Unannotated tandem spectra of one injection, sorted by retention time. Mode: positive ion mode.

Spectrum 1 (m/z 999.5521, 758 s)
686.4378 4
685.4390 10
339.1100 3
338.1065 17
337.1041 100

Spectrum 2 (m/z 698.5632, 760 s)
698.5601 100
696.5552 21
695.5723 25
695.1971 8
668.1215 7
595.4770 9
421.3367 7
412.2862 7
411.2871 10
411.2515 13
397.2678 10
386.2488 7
337.1035 7
307.2644 22
226.9531 8
213.1768 7
201.1614 7
109.0967 7

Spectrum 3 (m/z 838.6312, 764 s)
836.6633 57
835.7162 42
835.6321 41
834.6993 64
737.5052 52
583.4073 59
581.4305 52
554.3723 58
505.3382 46
468.3073 44
311.2902 100
269.2518 42
233.1724 44
226.9483 47
175.1324 64
151.1180 60
117.0916 87
109.1026 45

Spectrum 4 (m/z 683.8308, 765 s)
679.4603 64
664.4545 85
663.4572 93
621.4162 38
607.3844 69
563.3699 54
505.3340 60
447.2916 76
438.2878 48
389.2504 69
366.1379 80
365.1363 40
338.1068 47
291.2188 44
233.1740 100
186.1239 66
175.1324 82
117.0914 64

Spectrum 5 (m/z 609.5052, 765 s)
609.5054 100
607.5261 14
607.4468 2
505.3949 3
365.1347 4
337.1064 4
327.2271 3
301.1811 2
283.2595 3
277.2132 3
262.2515 3
256.2321 5
255.2282 4
245.1448 2
204.1435 2
180.9875 3
109.1044 2
90.9771 2

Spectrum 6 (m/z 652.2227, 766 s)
339.1083 3
338.1057 17
337.1047 100
283.2612 2
255.2295 7

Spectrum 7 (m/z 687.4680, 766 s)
687.4581 25
685.4354 100
679.4706 7
621.4204 8
563.3801 14
505.3332 14
467.3055 11
447.2912 22
438.2834 11
409.7691 7
389.2469 10
351.2237 11
313.1937 6
273.1862 7
233.1733 8
215.1451 9
175.1332 8
117.0912 8

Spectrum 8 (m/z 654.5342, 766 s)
654.5397 13
652.5533 3
651.9500 4
651.5488 7
343.2226 3
339.1114 10
338.1066 49
338.0660 3
337.2026 2
337.1037 100
337.0082 2
317.1715 5
307.2639 2
307.1979 2
283.2581 3
215.1782 2
183.0917 2

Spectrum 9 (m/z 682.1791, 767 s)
679.4608 8
664.4500 10
663.4557 20
621.4152 6
607.3860 14
563.3813 9
505.3332 7
447.2946 6
366.1374 28
365.1355 100
338.1064 12
337.1030 50
291.2157 6
233.1749 15
175.1317 14
157.1240 8
117.0916 6
115.0761 8

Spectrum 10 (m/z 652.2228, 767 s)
339.1105 4
338.1087 18
337.1035 100
255.2298 3

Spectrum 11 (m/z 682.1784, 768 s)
679.4534 14
664.4565 14
663.4532 30
621.4200 12
607.3909 14
563.3765 8
505.3329 10
447.2928 13
389.2521 9
366.1393 33
365.1357 100
338.1104 12
337.1035 45
233.1737 24
186.1233 10
175.1334 18
117.0918 19
115.0743 9

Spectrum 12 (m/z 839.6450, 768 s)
839.6400 100
837.7208 11
837.6240 14
737.4945 13
621.4263 10
581.4265 9
496.3149 10
473.3832 9
467.3125 17
418.7886 10
311.2951 29
301.2524 9
233.1769 13
223.1026 10
215.1661 13
211.1360 9
143.1071 12
108.0843 10

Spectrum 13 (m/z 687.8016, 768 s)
687.8043 29
685.4354 100
680.4617 12
679.4646 18
621.4172 12
563.3731 21
505.3338 21
467.3076 15
447.2939 29
438.2908 15
409.2618 20
389.2534 18
380.2512 13
244.1638 13
233.1744 19
186.1251 10
175.1349 17
117.0910 12

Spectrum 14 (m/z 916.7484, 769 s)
916.7390 36
913.7515 14
848.6484 11
677.4422 8
503.3447 8
439.1871 8
318.0026 8
310.2787 40
309.2774 100
248.1628 10
233.1747 10
226.9473 8
193.2116 10
193.1222 11
174.1086 8
163.1171 8
157.1182 14
136.1158 8

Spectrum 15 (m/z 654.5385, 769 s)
654.5375 20
652.5774 3
652.4744 3
651.5574 8
592.4718 3
499.4174 3
344.2197 2
343.2306 5
339.1107 11
338.1062 30
337.1041 100
317.1731 8
307.2627 3
257.1913 2
234.2090 2
195.1779 2
195.1011 6
121.1088 3

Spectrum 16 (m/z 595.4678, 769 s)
595.4682 28
593.5862 6
593.5101 100
592.5012 7
555.4423 6
390.0405 5
362.9256 5
312.2035 5
309.3246 9
284.2944 6
284.1665 9
283.1667 66
238.9020 6
226.9536 17
221.2238 6
179.1454 5
111.0796 6
105.0664 7

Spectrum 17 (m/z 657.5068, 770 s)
657.5029 59
655.5344 74
654.5372 100
653.5322 18
499.4157 16
438.2916 13
375.2446 12
371.2548 12
361.2372 10
347.2133 12
317.1689 69
311.2960 37
309.2769 20
307.2666 15
226.9504 15
167.1134 10
157.0998 10
120.0905 11

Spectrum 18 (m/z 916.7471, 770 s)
916.7446 16
914.6833 17
913.7138 20
851.5983 8
571.4655 11
512.9899 8
439.3903 8
315.9539 7
310.2770 20
309.2799 100
308.1550 9
228.1570 8
227.9323 8
219.1778 8
203.1781 7
177.1346 8
173.1160 9
147.1177 10

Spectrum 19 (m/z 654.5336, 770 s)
654.5302 26
652.5625 6
651.5539 7
591.4841 2
499.4204 2
371.2587 4
355.2809 3
339.1281 3
339.1072 3
338.1094 47
337.1049 100
317.1709 11
307.2613 7
226.9489 4
195.1008 2
183.0984 4
165.0903 5
91.0593 3

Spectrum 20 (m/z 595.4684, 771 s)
595.4689 29
593.5160 100
325.2100 6
313.3306 6
312.1982 12
284.2748 6
284.1654 10
283.1636 61
255.0993 6
252.1345 7
226.9468 8
216.9238 6
200.9498 7
184.8889 12
173.0978 7
144.1075 6
112.0730 6
90.9693 7

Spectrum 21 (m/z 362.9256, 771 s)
322.1797 6
250.1133 9
164.0770 20
163.0735 90
106.0538 12
105.0336 100
90.9839 19

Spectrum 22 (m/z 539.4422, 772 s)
539.4366 43
457.1165 8
349.0273 8
338.0944 6
337.0999 10
335.2892 9
283.2827 6
282.2785 10
249.1500 7
245.1479 8
243.1354 11
228.1519 8
227.1412 100
203.1278 9
164.9151 6
158.9607 7
135.0834 14
90.9755 9

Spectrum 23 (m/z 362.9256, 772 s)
252.8730 5
243.0954 8
226.9463 7
165.0780 6
164.0876 5
163.0723 27
158.9642 12
107.0447 11
106.0344 19
105.0326 100

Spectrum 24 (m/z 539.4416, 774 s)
539.4412 50
536.5244 3
441.3642 4
337.1065 4
335.2889 3
282.2771 20
263.2397 3
245.1525 4
234.0827 4
229.1446 4
228.1431 13
227.1394 100
176.9725 4
158.9668 4
121.0969 4
121.0573 4
119.0876 6
111.1174 4

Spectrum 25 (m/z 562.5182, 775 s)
560.5125 7
559.5623 5
559.5109 9
543.4214 5
386.3820 6
366.1295 5
331.2049 6
311.2680 7
309.3243 8
300.9088 4
283.2589 11
256.2349 24
255.2307 100
249.1544 4
243.9379 5
158.9629 10
147.0100 7
137.1264 6

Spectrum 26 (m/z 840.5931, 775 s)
838.7144 13
838.6360 100
837.7218 16
837.6413 27
795.5551 20
719.4907 14
680.6182 15
544.3793 13
522.8660 14
506.3372 26
299.7249 14
291.2152 14
269.2522 14
233.1801 15
226.9521 20
175.1315 33
157.1209 34
117.0946 15

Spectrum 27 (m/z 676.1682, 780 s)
674.5383 4
673.5375 7
564.3666 2
563.3745 3
523.4679 3
505.3312 3
409.3779 3
389.2469 5
387.2463 3
366.1363 15
365.1352 100
363.2688 5
338.1093 7
337.1026 54
291.2194 2
175.1323 7
157.1216 8
117.0899 4

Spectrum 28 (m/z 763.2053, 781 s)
737.5002 46
679.4542 34
622.4178 30
621.4192 40
563.3747 45
525.3475 23
505.3332 42
447.2892 50
409.2597 27
389.2527 26
331.2350 25
244.1636 27
233.1737 100
195.1462 25
186.1251 39
175.1298 46
157.1221 26
117.0903 62

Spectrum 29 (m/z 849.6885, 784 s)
849.6803 50
847.6883 26
847.6165 14
846.6755 12
845.6656 17
722.6505 10
565.4376 21
563.3933 11
550.4413 10
493.4176 10
428.3934 12
357.2219 11
337.1036 11
311.2948 10
283.2595 100
283.2194 13
133.0860 13
121.1022 9

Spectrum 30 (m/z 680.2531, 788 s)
622.4178 2
621.4138 5
563.3688 3
505.3361 7
447.2859 5
389.2486 4
367.1412 3
366.1398 24
365.1351 100
338.1073 9
337.1029 55
233.1760 3
175.1327 4
157.1226 2
117.0904 6
115.0752 2
99.0816 2

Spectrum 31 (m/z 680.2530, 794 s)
536.5194 2
367.1428 4
366.1357 14
365.1333 100
338.1062 9
337.1024 42
216.9207 3
175.1277 3
117.0932 3
87.0440 2

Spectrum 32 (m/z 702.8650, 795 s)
564.5484 7
503.3187 4
430.9027 5
365.1334 29
364.9364 5
364.2546 6
362.9209 11
340.2925 7
339.2870 13
300.2915 4
294.9366 12
267.1503 4
227.9696 5
226.9504 100
184.0725 40
158.9640 13
146.9828 4
109.1002 7

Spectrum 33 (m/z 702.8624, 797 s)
603.5161 8
591.3676 7
561.4901 8
445.3428 7
430.9153 23
365.1339 76
364.2605 8
362.9285 39
360.8595 7
339.2873 25
295.9374 6
226.9501 100
184.0728 85
158.9573 16
157.1204 7
153.1266 6
124.9997 8
117.0901 7

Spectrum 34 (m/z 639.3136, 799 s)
622.2678 5
489.1351 6
462.7852 5
419.9010 6
406.9256 5
373.1505 5
365.1289 5
339.2790 6
339.0757 5
338.1076 25
337.1805 8
337.1037 91
326.2017 9
325.1999 100
322.8294 5
320.9048 5
286.9298 5
177.1101 8

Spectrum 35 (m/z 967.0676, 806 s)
949.2647 6
924.0436 12
923.1473 5
923.0093 33
922.0134 100
917.3057 7
888.3683 6
820.5873 7
809.7435 7
792.2039 5
569.7167 7
463.2419 7
459.2079 5
438.2118 7
230.8882 7
171.0596 7

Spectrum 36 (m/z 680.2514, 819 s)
645.6380 3
608.7211 3
564.3303 3
534.7498 3
494.7913 4
474.9968 4
451.0526 4
438.9057 4
389.0834 3
383.0938 4
368.3503 3
367.1756 4
367.1423 8
366.1383 19
365.1324 100
338.1069 12
337.0999 32
243.0948 3

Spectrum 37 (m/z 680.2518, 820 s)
588.7411 3
580.6906 4
552.7356 4
534.7193 4
521.7811 6
519.2446 4
476.7790 4
461.8611 3
443.3918 4
367.1324 4
366.1369 12
365.1352 100
348.9969 4
338.2940 4
338.1052 8
337.1030 35
315.0520 4
309.0494 3

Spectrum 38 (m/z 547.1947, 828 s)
522.7788 7
515.2502 8
510.0060 6
503.0121 7
498.9647 8
496.4815 10
485.8337 6
460.3443 6
420.7765 6
417.9527 6
400.0724 8
399.0753 9
382.1844 9
338.1169 6
337.1017 100
233.0772 12
151.9864 6
115.9602 10

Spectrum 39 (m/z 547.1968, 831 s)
441.0878 6
402.9725 7
401.2401 9
400.0764 8
394.7799 8
389.0887 6
355.9509 7
338.1122 11
337.1057 100
331.8483 5
277.9758 8
267.1153 6
233.0813 18
133.9665 8
115.9582 16

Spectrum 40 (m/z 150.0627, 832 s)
135.1022 7
134.0950 12
105.0340 100
77.0576 12

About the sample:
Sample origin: Homo sapiens
MS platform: maXis
Study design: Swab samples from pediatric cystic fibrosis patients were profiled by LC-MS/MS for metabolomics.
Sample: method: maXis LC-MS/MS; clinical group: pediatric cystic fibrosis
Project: Pediatric CF samples
